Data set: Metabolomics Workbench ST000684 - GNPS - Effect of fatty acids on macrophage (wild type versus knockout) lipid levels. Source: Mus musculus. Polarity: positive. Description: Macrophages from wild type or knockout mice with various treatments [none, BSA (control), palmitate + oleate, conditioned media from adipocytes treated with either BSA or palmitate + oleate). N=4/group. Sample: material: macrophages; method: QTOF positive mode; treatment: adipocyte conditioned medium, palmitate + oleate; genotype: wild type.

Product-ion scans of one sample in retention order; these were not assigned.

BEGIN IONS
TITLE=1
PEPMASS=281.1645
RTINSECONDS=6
151.028 100
150.026 88
149.022 56
281.164 34
207.091 18
206.090 6
123.034 4
205.087 4
121.028 3
122.030 3
158.994 2
93.034 2
160.997 1
57.072 1
END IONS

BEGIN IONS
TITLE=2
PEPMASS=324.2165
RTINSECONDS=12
324.212 100
149.021 42
279.155 40
205.083 18
223.104 6
289.161 4
282.179 4
279.090 4
307.177 2
306.205 2
307.203 2
307.256 1
181.060 1
97.065 1
END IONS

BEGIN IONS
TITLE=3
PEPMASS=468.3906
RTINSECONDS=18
468.384 100
283.172 52
451.357 17
133.085 8
89.059 6
177.109 5
195.120 2
415.318 2
433.322 1
239.142 1
88.112 1
451.299 1
433.336 1
END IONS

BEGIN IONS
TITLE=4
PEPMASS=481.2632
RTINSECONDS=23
481.262 100
136.940 45
316.921 42
317.116 40
300.946 36
218.943 35
202.968 9
234.917 9
382.950 8
398.925 6
399.069 4
284.973 3
316.983 2
219.042 1
END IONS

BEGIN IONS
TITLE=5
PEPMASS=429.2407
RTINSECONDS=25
166.950 100
347.117 76
330.952 73
331.137 57
265.066 50
346.987 46
346.930 40
218.944 34
136.937 32
150.973 27
347.136 26
411.146 24
225.057 23
265.025 22
END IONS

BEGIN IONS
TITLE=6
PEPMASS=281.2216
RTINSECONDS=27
281.222 100
151.028 39
150.027 31
208.134 22
149.023 20
123.116 13
207.092 7
142.087 3
206.087 3
263.168 3
81.072 2
263.193 2
121.029 2
264.186 2
END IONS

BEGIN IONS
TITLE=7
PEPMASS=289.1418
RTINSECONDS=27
289.142 100
272.166 5
254.183 5
59.063 5
236.173 5
272.212 4
88.114 4
271.155 3
271.180 3
133.105 2
253.174 2
240.129 2
240.169 2
144.907 2
END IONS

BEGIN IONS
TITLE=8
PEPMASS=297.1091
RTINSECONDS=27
149.022 100
150.026 92
280.163 52
206.089 31
205.086 14
59.062 8
237.148 7
279.192 6
279.226 4
279.161 4
237.106 4
181.087 3
121.029 3
123.118 3
END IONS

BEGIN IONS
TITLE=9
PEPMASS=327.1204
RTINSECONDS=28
310.233 100
98.982 59
271.200 55
310.178 43
59.063 32
295.179 30
174.990 29
157.099 27
153.072 27
253.144 26
309.195 26
291.195 24
88.113 24
175.108 23
END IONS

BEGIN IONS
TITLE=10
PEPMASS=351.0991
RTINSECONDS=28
334.211 100
351.100 99
333.207 7
316.200 6
293.186 5
334.301 4
316.175 4
59.062 3
315.204 3
139.018 3
279.159 3
275.169 3
101.059 3
292.196 3
END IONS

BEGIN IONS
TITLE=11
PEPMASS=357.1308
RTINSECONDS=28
284.165 100
123.116 44
201.091 23
173.095 20
340.224 19
218.116 17
119.085 11
59.063 7
81.069 7
297.139 6
145.102 5
339.173 5
84.079 4
297.229 4
END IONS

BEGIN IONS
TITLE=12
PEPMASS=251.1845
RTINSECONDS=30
149.022 100
233.156 49
191.146 43
233.118 38
107.085 36
177.049 24
205.166 24
117.093 23
175.113 18
59.051 17
153.085 16
133.104 16
173.134 15
121.029 14
END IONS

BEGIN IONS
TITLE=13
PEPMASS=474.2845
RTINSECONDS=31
474.282 100
88.113 34
414.206 17
88.075 3
59.063 2
99.093 1
387.192 1
60.065 1
119.088 1
89.125 1
457.206 1
105.072 1
END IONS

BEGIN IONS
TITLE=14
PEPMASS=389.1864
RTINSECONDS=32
389.187 100
105.070 38
106.074 20
107.078 6
121.069 6
329.229 5
269.138 4
372.309 4
371.171 4
129.059 4
372.337 3
372.223 3
147.072 2
269.113 2
END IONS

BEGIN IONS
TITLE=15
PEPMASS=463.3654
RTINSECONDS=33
463.365 100
88.113 61
376.262 13
END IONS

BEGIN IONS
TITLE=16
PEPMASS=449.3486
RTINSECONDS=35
449.350 100
376.259 13
74.098 12
432.207 1
END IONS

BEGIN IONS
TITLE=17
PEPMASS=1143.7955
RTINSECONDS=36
393.287 100
768.539 90
376.260 59
751.513 37
1143.793 29
769.544 2
394.290 1
END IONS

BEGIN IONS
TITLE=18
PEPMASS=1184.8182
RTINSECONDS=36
434.313 100
809.565 37
1184.815 23
END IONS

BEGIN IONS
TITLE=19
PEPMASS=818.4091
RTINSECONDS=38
415.213 100
432.240 60
818.416 38
387.181 25
404.208 17
119.085 10
281.140 5
135.081 3
267.125 2
397.198 2
295.116 1
633.571 1
414.215 1
105.072 1
END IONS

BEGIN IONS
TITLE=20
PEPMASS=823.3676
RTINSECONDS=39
437.194 100
823.370 35
409.160 26
448.319 1
END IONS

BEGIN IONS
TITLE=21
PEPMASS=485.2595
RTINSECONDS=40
485.264 100
71.062 24
230.250 2
147.076 2
69.046 2
425.169 1
218.116 1
417.214 1
119.085 1
423.199 1
416.210 1
425.122 1
425.139 1
467.284 1
END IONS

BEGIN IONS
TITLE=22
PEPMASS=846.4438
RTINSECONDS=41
415.213 100
432.238 60
846.447 40
119.086 9
281.139 5
135.081 3
397.206 2
295.118 2
END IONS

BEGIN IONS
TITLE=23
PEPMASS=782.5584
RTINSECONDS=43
390.275 100
376.261 75
782.560 68
407.302 60
393.286 52
765.536 21
437.194 3
398.237 3
438.199 2
765.482 2
230.247 2
414.210 1
437.212 1
747.456 1
END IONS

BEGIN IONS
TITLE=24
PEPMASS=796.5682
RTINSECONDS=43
421.319 100
376.259 42
796.568 19
393.285 8
398.230 2
437.186 2
611.548 2
382.269 2
655.564 1
390.279 1
230.252 1
END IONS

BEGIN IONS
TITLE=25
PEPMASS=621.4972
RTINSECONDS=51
621.497 100
230.247 96
231.252 4
392.255 3
343.224 3
361.287 2
619.505 1
604.237 1
361.266 1
365.137 1
343.131 1
212.236 1
END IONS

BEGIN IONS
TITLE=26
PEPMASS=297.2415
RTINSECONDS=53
149.023 100
150.026 89
280.161 33
297.242 29
279.232 25
206.089 21
183.136 9
205.085 6
251.233 4
121.029 4
261.222 4
233.224 4
265.219 3
265.181 3
END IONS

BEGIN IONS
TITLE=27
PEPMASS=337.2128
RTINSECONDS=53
337.214 100
59.063 75
279.094 4
216.951 2
295.182 2
305.210 2
319.272 2
253.150 1
221.118 1
319.190 1
201.045 1
319.230 1
263.165 1
236.139 1
END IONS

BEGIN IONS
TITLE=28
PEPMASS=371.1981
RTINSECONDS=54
371.199 100
59.063 62
268.263 52
353.269 7
242.247 6
354.259 5
268.984 4
339.202 4
336.269 4
353.248 3
129.052 3
312.148 3
353.308 3
335.292 3
END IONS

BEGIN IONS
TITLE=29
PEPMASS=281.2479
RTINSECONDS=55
151.028 100
150.026 74
149.023 55
281.247 16
207.090 15
206.087 8
263.197 6
122.033 5
239.151 4
263.238 4
205.082 3
121.030 3
123.033 3
133.099 3
END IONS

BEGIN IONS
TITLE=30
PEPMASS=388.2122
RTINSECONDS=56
388.216 100
353.275 48
129.053 24
371.283 19
371.237 15
321.231 14
371.311 13
321.249 12
307.177 12
259.189 12
293.240 10
335.262 7
163.076 7
111.041 7
END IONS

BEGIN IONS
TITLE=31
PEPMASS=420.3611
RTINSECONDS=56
171.140 100
88.115 98
339.244 65
385.281 52
293.215 48
274.271 39
403.229 38
403.147 30
367.340 28
371.288 28
113.063 25
343.244 25
313.009 21
59.065 18
END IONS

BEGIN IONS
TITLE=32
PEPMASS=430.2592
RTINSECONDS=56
88.113 100
430.260 87
115.076 30
413.228 24
395.251 8
395.318 6
413.322 6
335.260 6
395.290 5
102.127 4
299.168 3
333.296 3
412.317 3
381.274 3
END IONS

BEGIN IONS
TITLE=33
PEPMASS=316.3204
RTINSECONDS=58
316.322 100
281.247 83
299.258 35
263.237 9
267.196 8
299.220 7
245.227 6
249.186 6
253.257 4
235.240 3
256.262 3
95.086 3
83.086 3
203.179 2
END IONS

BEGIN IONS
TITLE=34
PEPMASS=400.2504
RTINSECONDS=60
88.113 100
400.250 65
365.305 10
383.284 6
351.256 5
333.246 5
382.305 5
365.209 3
264.269 2
133.103 2
305.243 2
340.263 2
319.259 2
319.302 2
END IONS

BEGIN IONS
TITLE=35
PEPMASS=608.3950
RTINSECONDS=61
296.255 100
335.126 37
313.143 26
205.087 7
149.022 6
330.170 5
279.169 4
279.160 3
274.272 2
335.206 2
91.056 2
340.285 2
END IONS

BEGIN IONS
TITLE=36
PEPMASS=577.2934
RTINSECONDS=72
577.291 100
59.064 6
560.407 2
480.190 2
559.942 2
280.160 1
575.468 1
281.173 1
517.203 1
278.224 1
542.920 1
560.312 1
455.165 1
534.223 1
END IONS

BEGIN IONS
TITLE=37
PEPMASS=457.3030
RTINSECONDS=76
457.307 100
59.063 27
440.259 8
337.201 7
296.203 6
180.977 6
399.259 5
421.309 4
397.224 4
88.115 3
397.178 3
440.341 2
439.332 2
399.245 2
END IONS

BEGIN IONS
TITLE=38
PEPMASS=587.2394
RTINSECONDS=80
587.243 100
59.064 10
570.409 1
391.251 1
388.296 1
309.286 1
184.074 1
301.138 1
309.128 1
482.990 1
467.211 1
390.253 1
585.382 1
446.235 1
END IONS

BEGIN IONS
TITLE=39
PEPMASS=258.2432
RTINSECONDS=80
258.243 100
230.250 60
240.234 27
241.220 6
98.973 4
157.018 4
223.201 4
241.144 3
174.129 3
158.015 3
223.166 3
57.074 3
212.245 3
241.177 3
END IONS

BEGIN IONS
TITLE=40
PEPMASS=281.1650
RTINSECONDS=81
151.028 100
150.026 74
149.023 55
281.166 29
207.092 13
206.088 6
121.027 5
122.031 4
123.033 3
205.087 3
149.142 2
57.074 2
84.081 1
133.102 1
END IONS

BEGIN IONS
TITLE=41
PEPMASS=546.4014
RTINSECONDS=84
184.072 100
529.373 63
403.236 11
291.233 10
528.346 8
529.197 8
247.204 8
529.261 7
426.157 7
335.263 6
133.086 5
177.110 5
165.090 5
529.179 4
END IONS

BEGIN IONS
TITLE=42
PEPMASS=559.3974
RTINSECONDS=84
559.397 100
499.173 17
59.063 17
281.292 8
542.385 7
281.181 6
418.283 6
71.065 4
439.172 4
499.192 3
301.144 2
542.927 2
412.330 2
133.107 1
END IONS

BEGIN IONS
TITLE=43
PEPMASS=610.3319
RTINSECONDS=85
610.332 100
489.227 27
313.145 14
88.112 14
550.276 10
88.122 9
184.073 9
205.083 8
302.148 6
550.454 5
59.064 4
355.079 4
150.031 4
495.432 4
END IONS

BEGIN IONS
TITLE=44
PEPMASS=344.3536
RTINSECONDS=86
344.351 100
327.078 82
327.252 17
309.278 14
295.228 11
327.001 10
277.216 8
327.294 7
215.025 6
98.985 6
309.246 5
284.296 5
251.043 5
303.144 4
END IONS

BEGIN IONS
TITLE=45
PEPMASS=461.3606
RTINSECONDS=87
461.358 100
59.061 25
401.235 19
347.312 18
341.174 17
443.889 7
444.325 7
364.326 6
364.363 6
341.225 6
105.032 4
88.114 3
151.088 3
444.195 2
END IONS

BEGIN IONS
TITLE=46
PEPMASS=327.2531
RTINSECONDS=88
267.165 100
98.983 19
309.288 14
174.991 13
295.220 12
251.000 11
215.020 9
153.070 8
152.061 8
295.235 7
286.171 7
268.169 7
119.089 6
310.252 6
END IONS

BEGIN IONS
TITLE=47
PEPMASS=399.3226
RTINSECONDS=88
399.320 100
296.297 53
299.162 22
199.070 17
59.062 16
338.971 13
256.965 10
381.317 10
381.290 8
382.300 8
381.360 4
338.956 4
101.095 4
382.270 3
END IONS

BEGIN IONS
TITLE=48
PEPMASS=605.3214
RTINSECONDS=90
605.323 100
545.314 18
261.041 5
59.064 4
547.360 4
327.244 2
520.347 2
570.388 2
523.331 2
504.336 2
425.140 1
520.318 1
537.384 1
327.253 1
END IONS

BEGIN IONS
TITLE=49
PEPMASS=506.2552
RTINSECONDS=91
489.232 100
105.071 17
249.111 15
369.169 12
383.158 8
365.268 7
104.109 7
228.271 4
184.071 4
489.360 3
365.288 3
185.095 3
365.305 3
119.050 3
END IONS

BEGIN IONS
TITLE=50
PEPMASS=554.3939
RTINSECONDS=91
496.341 100
554.394 17
184.073 13
478.330 6
104.107 2
413.305 2
END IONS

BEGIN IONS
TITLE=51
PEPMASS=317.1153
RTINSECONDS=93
317.118 100
256.965 32
214.954 15
117.067 13
300.258 10
299.277 9
118.069 9
300.250 8
196.922 7
98.976 7
298.965 6
274.973 6
59.062 6
74.095 5
END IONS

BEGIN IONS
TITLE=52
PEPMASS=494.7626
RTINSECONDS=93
375.178 100
375.204 62
435.185 41
436.322 33
104.106 32
435.101 25
432.191 25
239.077 25
184.083 22
59.065 18
454.303 17
453.307 17
283.272 13
88.113 11
END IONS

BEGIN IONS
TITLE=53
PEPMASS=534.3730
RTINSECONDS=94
534.373 100
475.305 33
475.224 21
104.108 8
478.247 2
329.328 2
146.981 2
162.946 2
184.073 1
431.194 1
355.286 1
474.239 1
435.355 1
86.097 1
END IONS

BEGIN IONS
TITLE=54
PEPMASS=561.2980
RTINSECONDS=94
283.224 100
502.241 70
59.064 48
544.408 43
301.140 40
162.958 17
459.232 13
501.152 11
526.396 10
503.345 10
292.203 9
501.238 9
498.239 9
502.267 8
END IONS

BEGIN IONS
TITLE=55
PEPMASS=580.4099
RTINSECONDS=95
522.355 100
184.072 34
580.401 29
302.144 8
301.141 8
504.342 3
END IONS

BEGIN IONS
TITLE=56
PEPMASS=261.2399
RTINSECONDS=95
98.975 100
261.242 79
159.996 43
243.197 42
226.188 37
160.036 33
99.974 31
158.992 31
201.037 21
139.999 20
201.059 17
59.062 17
159.027 15
200.017 14
END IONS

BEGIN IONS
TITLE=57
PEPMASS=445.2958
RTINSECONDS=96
301.215 100
445.290 34
319.225 16
149.133 9
410.313 5
205.194 4
59.063 4
121.102 4
255.216 4
191.103 3
316.264 3
135.116 3
233.146 3
428.383 2
END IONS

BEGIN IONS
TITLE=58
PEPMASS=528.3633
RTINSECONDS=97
528.361 100
469.288 21
387.289 12
339.289 8
345.296 3
289.270 1
431.183 1
104.107 1
526.656 1
510.323 1
250.181 1
END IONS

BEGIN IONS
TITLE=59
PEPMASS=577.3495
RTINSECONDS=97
577.355 100
299.196 91
301.140 55
519.326 6
517.179 4
516.176 3
517.264 2
447.335 2
450.734 2
314.267 1
518.267 1
271.210 1
559.482 1
279.150 1
END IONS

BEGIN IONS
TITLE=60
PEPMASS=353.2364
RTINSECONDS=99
293.179 100
294.182 3
312.154 1
END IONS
